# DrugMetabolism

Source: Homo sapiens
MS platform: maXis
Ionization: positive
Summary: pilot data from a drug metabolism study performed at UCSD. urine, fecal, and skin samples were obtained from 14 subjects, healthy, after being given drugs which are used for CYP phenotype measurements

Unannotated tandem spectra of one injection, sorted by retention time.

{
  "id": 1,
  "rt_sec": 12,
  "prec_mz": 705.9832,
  "peak_mz": [644.010,645.012,705.983,646.013,602.028,689.996,643.918],
  "int": [100,18,12,5,3,2,2]
}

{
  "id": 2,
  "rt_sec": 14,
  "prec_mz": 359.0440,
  "peak_mz": [359.045,269.049,301.041,96.922,199.992,204.026,146.020,271.065,180.908,341.051],
  "int": [100,24,10,8,7,4,4,3,2,2]
}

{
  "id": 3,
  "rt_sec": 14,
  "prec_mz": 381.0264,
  "peak_mz": [203.054,381.026,80.947,206.893,337.036,196.862,255.034,199.994,198.864,112.895],
  "int": [100,56,42,18,18,12,10,9,9,7]
}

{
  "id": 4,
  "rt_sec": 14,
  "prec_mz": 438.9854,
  "peak_mz": [403.009,381.018,404.010,80.947,198.866,382.017,405.015,206.900,258.824,438.986],
  "int": [100,17,14,12,8,7,5,5,5,5]
}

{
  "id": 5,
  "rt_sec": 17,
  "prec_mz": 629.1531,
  "peak_mz": [337.063,338.064,315.082,629.156],
  "int": [100,12,11,9]
}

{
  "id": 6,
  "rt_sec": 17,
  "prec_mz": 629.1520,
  "peak_mz": [337.063,315.080,338.067,629.149,316.080,339.066],
  "int": [100,12,12,7,2,2]
}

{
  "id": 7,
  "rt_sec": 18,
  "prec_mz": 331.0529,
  "peak_mz": [331.053,287.057,243.063,305.065,207.054,261.070,245.087,251.034,113.985,194.029],
  "int": [100,30,15,14,6,5,4,4,3,3]
}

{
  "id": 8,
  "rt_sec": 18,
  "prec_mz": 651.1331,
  "peak_mz": [315.080,359.045,651.133,316.082,360.051,203.051,269.047,204.026,381.027],
  "int": [100,56,33,14,4,3,3,2,2]
}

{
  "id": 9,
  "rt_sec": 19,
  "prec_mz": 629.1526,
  "peak_mz": [337.063,338.067,315.080,629.150,316.085],
  "int": [100,11,10,10,2]
}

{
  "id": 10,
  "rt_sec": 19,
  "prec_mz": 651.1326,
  "peak_mz": [315.081,359.044,651.134,316.083,360.048,269.047,403.006,301.041,381.028],
  "int": [100,72,21,11,9,8,2,2,2]
}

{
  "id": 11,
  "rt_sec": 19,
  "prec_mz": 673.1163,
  "peak_mz": [673.118,315.081,337.063,381.029,331.055,338.060,316.080,359.043,199.993,382.028],
  "int": [100,51,50,21,7,6,6,6,3,3]
}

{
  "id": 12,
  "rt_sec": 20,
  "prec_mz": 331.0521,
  "peak_mz": [331.054,305.067,287.056,244.074,261.077,277.069,306.064,258.087,215.021,201.062],
  "int": [100,21,14,5,4,4,4,4,3,3]
}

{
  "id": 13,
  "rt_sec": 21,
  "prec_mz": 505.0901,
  "peak_mz": [337.060,204.025,338.059,336.998,339.071,315.021,132.009,337.022,222.043,167.995],
  "int": [100,14,11,9,8,8,7,7,7,7]
}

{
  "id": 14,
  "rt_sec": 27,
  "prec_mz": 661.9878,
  "peak_mz": [659.979,622.021,661.985,315.082,482.840,367.000,438.883,418.009,480.049,149.011],
  "int": [100,37,24,21,15,14,13,13,12,11]
}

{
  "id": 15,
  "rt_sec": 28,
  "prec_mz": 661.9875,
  "peak_mz": [659.978,315.083,661.983,622.027,283.834,124.936,225.058,325.004,161.015,528.036],
  "int": [100,23,23,22,12,12,11,11,11,11]
}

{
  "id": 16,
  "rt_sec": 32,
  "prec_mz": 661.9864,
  "peak_mz": [659.983,375.011,622.480,572.858,586.990,315.076,616.032,622.929,413.978,438.945],
  "int": [100,12,12,10,10,10,10,9,9,8]
}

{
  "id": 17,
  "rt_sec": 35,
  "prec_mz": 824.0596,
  "peak_mz": [644.005,203.053,764.825,293.102,407.969,210.055,645.019,771.023,361.028,633.796],
  "int": [100,27,15,12,12,11,11,11,11,10]
}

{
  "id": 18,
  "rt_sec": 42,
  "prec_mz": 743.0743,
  "peak_mz": [644.015,645.009,699.008,649.089,122.057,367.208,565.009,590.937,125.030,582.848],
  "int": [100,24,11,9,9,9,8,8,7,7]
}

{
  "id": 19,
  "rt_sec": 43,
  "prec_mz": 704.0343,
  "peak_mz": [644.012,645.021,603.088,338.353,590.925,506.912,558.718,508.924,602.027,84.077],
  "int": [100,31,4,4,3,3,3,3,3,3]
}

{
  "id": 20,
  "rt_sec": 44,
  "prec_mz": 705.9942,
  "peak_mz": [644.009,645.010,278.886,556.972,297.049,565.095,195.002,498.969,550.031,662.913],
  "int": [100,19,3,3,3,3,3,2,2,2]
}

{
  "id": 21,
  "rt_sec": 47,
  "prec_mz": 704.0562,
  "peak_mz": [644.010,645.005,643.940,132.987],
  "int": [100,11,3,3]
}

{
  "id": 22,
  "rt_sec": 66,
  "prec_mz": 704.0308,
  "peak_mz": [644.013,645.013,559.821,644.779,391.015,602.025,625.702,646.006,202.912,600.888],
  "int": [100,12,3,3,3,3,3,3,3,3]
}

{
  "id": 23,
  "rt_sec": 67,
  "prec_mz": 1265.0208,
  "peak_mz": [644.008,645.012,928.359,868.614,895.336,986.822,850.251,646.428,635.362,646.014],
  "int": [100,24,11,8,8,8,7,7,6,6]
}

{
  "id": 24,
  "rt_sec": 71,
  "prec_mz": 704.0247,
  "peak_mz": [644.013,645.023,602.018,83.020,646.038,605.387,685.958,395.966,622.019,503.949],
  "int": [100,19,3,3,3,3,3,3,3,3]
}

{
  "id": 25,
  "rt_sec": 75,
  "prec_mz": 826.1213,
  "peak_mz": [622.028,205.097,188.072,644.007,334.735,385.044,616.807,621.462,247.999,216.922],
  "int": [100,37,33,19,8,8,8,7,7,7]
}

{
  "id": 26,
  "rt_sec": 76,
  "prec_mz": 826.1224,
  "peak_mz": [622.028,205.097,188.069,623.040,648.125,624.028,395.961,644.001,708.930,776.883],
  "int": [100,52,48,34,10,9,9,9,8,8]
}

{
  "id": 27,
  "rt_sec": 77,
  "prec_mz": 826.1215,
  "peak_mz": [622.030,205.097,206.095,623.030,188.077,558.021,786.517,644.009,747.002,395.914],
  "int": [100,21,11,11,10,6,6,5,5,5]
}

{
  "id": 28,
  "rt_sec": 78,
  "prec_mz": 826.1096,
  "peak_mz": [622.033,205.099,623.030,188.072,249.061,206.100,621.944,809.770,135.002,511.529],
  "int": [100,42,21,20,4,4,3,3,3,3]
}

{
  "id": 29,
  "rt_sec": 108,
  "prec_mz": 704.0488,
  "peak_mz": [644.006,645.013,403.056,662.027,594.739,406.819,132.983,368.373,524.812,573.964],
  "int": [100,13,5,4,4,4,3,3,3,3]
}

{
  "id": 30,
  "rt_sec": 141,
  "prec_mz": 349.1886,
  "peak_mz": [349.184,259.033,305.260,215.022,244.985,226.828,179.105,304.711],
  "int": [100,12,10,8,8,7,7,4]
}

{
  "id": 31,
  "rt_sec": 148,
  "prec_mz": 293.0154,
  "peak_mz": [293.018,160.061,217.081,199.960,132.064,253.148,251.839,252.816],
  "int": [100,19,11,11,10,9,6,5]
}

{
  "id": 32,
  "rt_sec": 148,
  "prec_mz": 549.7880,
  "peak_mz": [549.785,296.151,110.071,293.010,324.147,158.095,449.081,229.152,429.810,116.072],
  "int": [100,30,24,18,17,16,14,12,12,11]
}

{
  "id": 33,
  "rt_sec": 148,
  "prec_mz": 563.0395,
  "peak_mz": [293.014,294.018,295.015,271.040,345.004,412.942,293.205,364.979,408.205,273.917],
  "int": [100,15,14,9,7,7,5,5,5,4]
}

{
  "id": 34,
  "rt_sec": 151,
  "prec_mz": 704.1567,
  "peak_mz": [644.009,274.092,204.086,292.101,173.129,186.075,644.984,275.108,126.055,499.732],
  "int": [100,52,38,15,15,15,13,12,11,11]
}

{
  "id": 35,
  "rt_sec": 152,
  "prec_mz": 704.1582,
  "peak_mz": [644.008,274.097,645.016,204.084,300.189,84.909,627.002,562.827,580.857,678.757],
  "int": [100,23,15,12,6,6,6,5,5,5]
}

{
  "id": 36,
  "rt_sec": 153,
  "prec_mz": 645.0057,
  "peak_mz": [645.009,595.508,144.985,259.101,229.953,430.948,534.941,558.982,380.753,531.096],
  "int": [100,50,32,31,28,26,26,25,21,21]
}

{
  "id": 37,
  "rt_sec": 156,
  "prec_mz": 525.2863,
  "peak_mz": [525.292,466.237,165.110,86.095,392.892,197.083,345.147,420.732,398.892,132.098],
  "int": [100,10,9,8,7,7,7,7,6,6]
}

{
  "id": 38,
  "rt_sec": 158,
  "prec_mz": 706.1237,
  "peak_mz": [644.011,645.009,703.888,704.389,606.942,650.585,628.021,686.376,128.106,520.264],
  "int": [100,18,10,9,9,8,8,8,7,7]
}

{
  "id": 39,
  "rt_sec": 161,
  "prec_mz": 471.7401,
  "peak_mz": [132.102,86.093,324.148,435.173,350.146,340.656,403.263,408.202,279.130,169.119],
  "int": [100,70,21,15,13,12,11,11,11,11]
}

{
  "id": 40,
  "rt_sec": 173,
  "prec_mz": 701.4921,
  "peak_mz": [644.013,701.489,645.018,578.395,635.339,291.030,490.797,644.936,569.940,299.142],
  "int": [100,86,20,7,6,5,5,5,5,4]
}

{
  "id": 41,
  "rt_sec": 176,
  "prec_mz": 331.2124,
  "peak_mz": [331.211,283.107,301.123,256.109,284.116,95.074,291.113,227.131,255.115,228.126],
  "int": [100,29,13,10,10,9,9,9,8,8]
}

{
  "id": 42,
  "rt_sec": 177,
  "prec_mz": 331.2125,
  "peak_mz": [331.208,283.111,255.111,213.119,255.212,270.827,218.063,113.098,329.195,145.054],
  "int": [100,16,15,11,10,10,10,9,9,9]
}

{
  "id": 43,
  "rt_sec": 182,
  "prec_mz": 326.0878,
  "peak_mz": [326.088,291.117,248.032,91.055,244.034,256.087,268.847,164.943,189.025,250.101],
  "int": [100,12,5,5,5,5,5,4,4,4]
}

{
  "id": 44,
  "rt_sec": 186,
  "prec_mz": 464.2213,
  "peak_mz": [464.222,297.120,288.162,404.211,102.066,461.312,249.220,287.133,311.137,318.115],
  "int": [100,40,17,15,11,11,10,10,10,10]
}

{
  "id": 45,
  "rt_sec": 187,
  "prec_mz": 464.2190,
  "peak_mz": [464.223,297.127,298.125,208.114,395.463,303.134,331.073,425.177,139.877,447.236],
  "int": [100,29,16,15,14,14,12,12,12,12]
}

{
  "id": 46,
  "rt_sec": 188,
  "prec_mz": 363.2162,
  "peak_mz": [363.220,135.079,327.196,361.202,163.111,361.238,95.046,91.059,142.082,190.091],
  "int": [100,19,18,15,15,13,12,11,11,11]
}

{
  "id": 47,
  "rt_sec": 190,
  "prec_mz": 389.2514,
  "peak_mz": [389.251,349.008,387.196,183.985,329.180,369.191,332.007,361.039,336.135,303.092],
  "int": [100,8,7,7,7,7,6,5,5,5]
}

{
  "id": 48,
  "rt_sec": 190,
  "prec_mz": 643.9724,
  "peak_mz": [464.717,613.489,510.991,562.222,430.295,390.422,556.099,492.586,163.032,276.906],
  "int": [100,85,75,75,70,60,60,57,55,55]
}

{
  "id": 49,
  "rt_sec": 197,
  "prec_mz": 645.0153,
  "peak_mz": [177.123,384.145,602.033,453.291,528.831,444.207,483.949,583.265,465.182,605.031],
  "int": [100,78,76,71,66,56,54,54,53,51]
}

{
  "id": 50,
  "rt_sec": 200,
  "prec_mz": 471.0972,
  "peak_mz": [164.922,319.034,271.205,413.140,117.962,214.973,307.918,391.218,434.091,463.178],
  "int": [100,10,10,9,9,8,8,7,7,7]
}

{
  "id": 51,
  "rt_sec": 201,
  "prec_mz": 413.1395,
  "peak_mz": [142.940,160.948,144.935,349.168,339.255,373.120,347.063,329.062,391.052,270.992],
  "int": [100,16,15,8,7,6,6,6,5,5]
}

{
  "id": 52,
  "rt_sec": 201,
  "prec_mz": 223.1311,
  "peak_mz": [223.133,181.061,198.046,81.068,153.957,176.980],
  "int": [100,11,10,9,6,5]
}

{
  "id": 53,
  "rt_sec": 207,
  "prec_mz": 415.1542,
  "peak_mz": [142.940,415.159,256.215,165.013,319.964,203.145,262.022,381.239,147.114,137.061],
  "int": [100,25,19,13,12,11,11,11,10,10]
}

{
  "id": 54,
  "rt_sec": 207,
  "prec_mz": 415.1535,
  "peak_mz": [142.940,415.156,319.914,304.043,242.120,215.178,313.098,289.103,160.950,286.915],
  "int": [100,31,22,10,10,10,9,8,8,8]
}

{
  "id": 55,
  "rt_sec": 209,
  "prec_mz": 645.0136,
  "peak_mz": [198.901,616.698,270.917,464.971,514.125,534.022,539.022,364.863,542.947,609.258],
  "int": [100,89,77,70,70,70,70,68,68,68]
}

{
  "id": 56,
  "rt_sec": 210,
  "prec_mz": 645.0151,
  "peak_mz": [645.009,414.261,602.989,414.315,400.926,473.323,522.276,413.309,625.267,469.295],
  "int": [100,28,27,25,24,24,24,23,23,22]
}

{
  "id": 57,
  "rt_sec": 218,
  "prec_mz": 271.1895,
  "peak_mz": [271.188,255.159,168.138,121.025,121.085,253.180],
  "int": [100,11,6,6,6,6]
}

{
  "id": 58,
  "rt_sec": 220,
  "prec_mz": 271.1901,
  "peak_mz": [271.190,189.165,97.064,269.180,183.146,123.040,118.992,256.263,196.899,225.182],
  "int": [100,15,14,14,13,11,11,10,9,9]
}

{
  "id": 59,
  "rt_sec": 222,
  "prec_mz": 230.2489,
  "peak_mz": [230.250,212.243],
  "int": [100,7]
}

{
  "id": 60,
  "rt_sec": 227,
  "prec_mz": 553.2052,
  "peak_mz": [377.169,553.201,378.164,331.160,420.885,436.142,408.138,418.170,533.275,349.111],
  "int": [100,62,26,16,9,9,9,8,8,8]
}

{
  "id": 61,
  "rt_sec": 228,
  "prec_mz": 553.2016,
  "peak_mz": [377.172,553.202,378.176,221.052,550.350,388.266,436.202,551.226,100.949,478.397],
  "int": [100,86,18,12,12,11,10,10,9,9]
}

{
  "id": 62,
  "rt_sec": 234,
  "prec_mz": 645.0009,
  "peak_mz": [645.009,552.096,548.956,621.008,193.123,128.956,465.143,514.102,578.119,611.994],
  "int": [100,40,27,27,26,25,24,21,21,21]
}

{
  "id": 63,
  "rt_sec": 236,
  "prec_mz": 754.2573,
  "peak_mz": [584.262,299.140,468.125,737.244,585.270,450.114,300.138,271.149,736.254,286.136],
  "int": [100,76,44,25,23,14,12,11,11,10]
}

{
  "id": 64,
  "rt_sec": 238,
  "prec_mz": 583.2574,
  "peak_mz": [583.264,297.124,253.130,566.228,496.079,283.101,206.163,445.035,186.079,434.192],
  "int": [100,28,24,20,15,14,13,13,12,12]
}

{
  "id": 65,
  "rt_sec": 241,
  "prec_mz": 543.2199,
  "peak_mz": [543.227,367.193,368.191,199.020,529.216,395.044,440.506,434.751,440.228,451.937],
  "int": [100,58,27,13,12,10,10,9,9,9]
}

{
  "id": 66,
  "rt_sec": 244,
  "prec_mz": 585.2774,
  "peak_mz": [299.142,300.146,177.111,585.275,299.109,493.977,117.091,512.360,305.035,357.271],
  "int": [100,17,16,13,12,10,9,9,8,8]
}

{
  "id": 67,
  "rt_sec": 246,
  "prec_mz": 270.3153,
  "peak_mz": [176.069,225.184,254.270,230.882,251.206],
  "int": [100,75,55,38,36]
}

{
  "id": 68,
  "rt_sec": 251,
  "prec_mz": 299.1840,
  "peak_mz": [299.184,254.182,141.132,235.939,121.104,187.131,143.087,239.243],
  "int": [100,16,10,10,9,9,7,6]
}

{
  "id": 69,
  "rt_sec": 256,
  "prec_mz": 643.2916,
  "peak_mz": [315.142,145.124,463.221,103.076,473.181,625.301,294.935,300.151,461.224,154.928],
  "int": [100,98,98,93,88,83,78,78,78,76]
}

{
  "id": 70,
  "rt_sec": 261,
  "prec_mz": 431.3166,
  "peak_mz": [395.299,317.209,377.289,413.318,225.163,371.159,177.126,414.309,429.295,369.149],
  "int": [100,88,55,46,45,42,38,38,34,32]
}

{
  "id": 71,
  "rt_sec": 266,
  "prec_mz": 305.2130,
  "peak_mz": [305.213,166.168,223.119,245.958,243.899,227.078,247.213,246.815],
  "int": [100,15,8,7,7,6,6,4]
}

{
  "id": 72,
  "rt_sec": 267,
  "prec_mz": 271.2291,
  "peak_mz": [271.231,151.119,218.202,213.206,147.117,186.222,247.076,207.221,85.063,111.115],
  "int": [100,18,12,12,12,11,10,10,8,8]
}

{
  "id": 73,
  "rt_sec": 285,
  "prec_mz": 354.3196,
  "peak_mz": [331.303,313.295,354.322,117.073,333.297,101.040,113.081,317.246,77.003,93.034],
  "int": [100,46,45,28,22,20,20,17,16,15]
}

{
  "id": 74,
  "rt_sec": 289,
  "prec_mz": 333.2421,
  "peak_mz": [333.244,331.229,102.045,267.021,274.968,173.134,175.151,323.186,276.951,250.914],
  "int": [100,23,9,9,8,8,8,7,6,6]
}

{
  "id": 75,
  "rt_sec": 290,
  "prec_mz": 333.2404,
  "peak_mz": [333.243,212.027,331.266,285.280,247.241,208.068,263.196,148.072,273.950],
  "int": [100,10,9,9,8,8,7,6,5]
}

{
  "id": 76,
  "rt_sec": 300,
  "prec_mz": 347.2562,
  "peak_mz": [286.244,303.017,258.021,83.020,235.728,245.036],
  "int": [100,100,96,93,93,59]
}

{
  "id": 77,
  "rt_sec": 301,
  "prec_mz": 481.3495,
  "peak_mz": [481.350,479.369,339.251,465.379,479.335,329.178,439.218,193.158,466.400,132.988],
  "int": [100,12,11,10,9,6,6,6,6,5]
}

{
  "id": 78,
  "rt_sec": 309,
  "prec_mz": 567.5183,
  "peak_mz": [567.522,565.577,281.285,288.032,163.150,97.096,492.748,361.229,529.292,443.194],
  "int": [100,26,17,13,11,11,10,10,10,9]
}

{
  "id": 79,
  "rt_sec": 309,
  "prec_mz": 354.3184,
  "peak_mz": [331.303,313.291,101.040,352.337,185.015,199.190,93.038,314.290,311.210,311.156],
  "int": [100,20,16,16,15,15,13,13,12,10]
}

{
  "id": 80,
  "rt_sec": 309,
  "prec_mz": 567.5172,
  "peak_mz": [567.520,282.282,503.264,549.470,310.313,337.257,374.311,400.778,559.270,93.069],
  "int": [100,27,21,18,14,13,13,13,13,13]
}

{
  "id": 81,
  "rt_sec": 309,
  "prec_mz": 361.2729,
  "peak_mz": [361.273,189.110,193.196,205.015,143.085,192.902,289.237,314.748],
  "int": [100,9,8,8,8,7,7,5]
}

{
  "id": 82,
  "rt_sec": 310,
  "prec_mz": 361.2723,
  "peak_mz": [361.270,263.235,163.045,97.065,358.363,80.947,251.134,324.212,359.309,321.005],
  "int": [100,10,10,8,8,7,7,7,7,7]
}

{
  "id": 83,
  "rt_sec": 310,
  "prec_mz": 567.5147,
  "peak_mz": [567.515,282.277,328.787,371.243,405.301,549.519,281.293,219.173,226.170,353.261],
  "int": [100,18,15,13,13,13,13,12,12,12]
}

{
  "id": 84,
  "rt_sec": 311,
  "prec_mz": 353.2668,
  "peak_mz": [353.269,331.305,313.297,147.084,335.296,295.283,338.356,129.068,307.230,197.235],
  "int": [100,53,25,20,17,11,9,6,6,6]
}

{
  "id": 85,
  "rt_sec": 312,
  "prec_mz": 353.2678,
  "peak_mz": [353.269,331.305,313.294,335.312,314.300,117.072,77.004,157.108,295.217,160.915],
  "int": [100,77,17,16,13,12,11,9,8,8]
}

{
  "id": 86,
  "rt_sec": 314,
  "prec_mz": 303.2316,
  "peak_mz": [303.233,280.846,177.162,113.938,255.907],
  "int": [100,12,7,7,7]
}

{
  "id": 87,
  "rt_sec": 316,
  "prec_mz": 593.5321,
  "peak_mz": [593.532,575.530,576.531,590.432,313.289,591.386,573.448,590.551,591.430,305.237],
  "int": [100,23,22,14,11,10,10,9,8,7]
}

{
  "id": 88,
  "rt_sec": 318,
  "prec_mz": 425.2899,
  "peak_mz": [425.286,158.945,387.329,175.146,265.265,85.064,183.178,391.353,205.975,377.224],
  "int": [100,28,15,10,9,9,9,9,8,8]
}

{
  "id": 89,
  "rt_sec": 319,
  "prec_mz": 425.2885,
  "peak_mz": [425.290,215.185,301.218,365.275,390.727,277.220,127.110,183.061,184.892,387.329],
  "int": [100,14,11,11,11,11,10,10,10,9]
}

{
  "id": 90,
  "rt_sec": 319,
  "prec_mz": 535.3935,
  "peak_mz": [535.391,339.254,533.380,123.117,373.313,263.235,283.181,371.301,287.246,231.173],
  "int": [100,93,48,28,21,20,20,20,17,16]
}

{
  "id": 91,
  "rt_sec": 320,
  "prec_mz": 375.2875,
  "peak_mz": [375.290,319.273,254.143,334.186,245.233,313.303,245.761,341.160],
  "int": [100,11,10,9,8,8,8,5]
}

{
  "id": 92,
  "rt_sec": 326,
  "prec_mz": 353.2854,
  "peak_mz": [331.307,349.307,295.285,145.104,271.247,160.122,226.189,187.028,99.063,286.021],
  "int": [100,50,30,29,27,27,26,25,24,23]
}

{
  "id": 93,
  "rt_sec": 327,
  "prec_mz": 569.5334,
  "peak_mz": [569.533,531.445,499.452,147.116,567.399,263.282,526.339,527.325,567.328,169.107],
  "int": [100,6,6,5,5,5,4,4,4,4]
}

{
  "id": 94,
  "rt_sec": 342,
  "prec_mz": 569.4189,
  "peak_mz": [569.425,299.259,279.234,328.351,282.273,300.258,315.199,403.732,265.210,375.374],
  "int": [100,35,19,19,17,15,13,13,12,12]
}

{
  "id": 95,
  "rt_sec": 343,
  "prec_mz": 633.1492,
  "peak_mz": [633.150,373.104,355.070,631.459,356.070,225.065,431.104,314.182,174.956,297.082],
  "int": [100,15,10,8,8,8,5,4,4,4]
}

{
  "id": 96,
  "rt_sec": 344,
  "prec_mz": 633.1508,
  "peak_mz": [633.152,372.105,373.097,629.432,630.073,374.111,430.097,224.069,357.072,447.126],
  "int": [100,5,5,4,3,3,3,3,3,3]
}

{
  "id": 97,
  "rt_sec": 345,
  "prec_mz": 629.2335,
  "peak_mz": [331.104,629.233,371.103,343.107,355.069,373.100,332.109,357.066,627.437,359.040],
  "int": [100,60,16,15,12,12,11,7,7,6]
}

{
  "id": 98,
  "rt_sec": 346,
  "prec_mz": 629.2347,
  "peak_mz": [331.103,629.232,343.103,355.069,371.098,373.097,332.105,344.100,300.149,627.421],
  "int": [100,58,41,15,11,10,9,8,7,6]
}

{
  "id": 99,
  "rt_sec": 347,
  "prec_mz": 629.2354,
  "peak_mz": [331.103,629.232,343.105,332.109,344.105,371.101,627.446,299.067,627.324,393.208],
  "int": [100,75,30,18,11,7,6,6,4,4]
}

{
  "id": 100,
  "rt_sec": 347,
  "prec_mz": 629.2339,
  "peak_mz": [331.105,629.237,343.104,332.100,344.105,355.083,343.243,332.131,340.830,361.163],
  "int": [100,78,63,18,10,7,6,6,6,6]
}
